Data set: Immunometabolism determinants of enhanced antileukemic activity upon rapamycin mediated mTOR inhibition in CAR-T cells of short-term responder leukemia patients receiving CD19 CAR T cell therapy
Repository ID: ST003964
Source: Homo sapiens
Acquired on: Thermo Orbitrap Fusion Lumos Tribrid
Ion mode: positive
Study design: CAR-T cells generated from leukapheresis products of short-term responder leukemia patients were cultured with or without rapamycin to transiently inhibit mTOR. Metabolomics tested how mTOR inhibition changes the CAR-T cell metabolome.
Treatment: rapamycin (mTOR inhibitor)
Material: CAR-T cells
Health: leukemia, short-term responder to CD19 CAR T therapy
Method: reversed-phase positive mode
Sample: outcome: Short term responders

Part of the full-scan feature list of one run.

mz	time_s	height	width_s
177.091	856	3.0e5	8
242.202	857	9.5e5	47
111.522	857	7.8e5	42
156.991	857	5.9e5	111
393.300	857	5.0e5	27
371.168	857	4.2e5	99
483.295	857	4.1e5	72
659.984	858	7.6e5	13
531.278	858	4.6e5	72
111.044	858	3.7e5	18
372.274	858	3.4e5	12
222.149	858	3.4e5	9
446.348	858	3.0e5	6
365.232	858	5.1e5	89
421.294	858	3.6e5	11
569.294	858	3.4e5	12
379.173	858	3.3e5	6
449.326	858	3.2e5	11
395.168	858	3.0e5	8
468.280	858	3.0e5	5
365.268	859	4.9e5	14
451.304	859	4.8e5	38
346.186	859	4.6e5	16
615.335	859	3.9e5	6
203.143	859	3.8e5	7
550.323	859	3.8e5	84
437.254	859	3.4e5	12
402.285	859	3.3e5	8
547.273	859	3.2e5	5
377.267	859	8.7e5	19
428.337	859	5.2e5	10
122.100	859	5.1e5	13
400.342	859	4.5e5	5
489.231	859	4.5e5	99
335.258	859	3.9e5	5
539.321	859	3.6e5	7
568.336	859	3.3e5	4
321.279	859	3.3e5	8
355.284	860	1.5e6	15
163.075	860	1.1e6	7
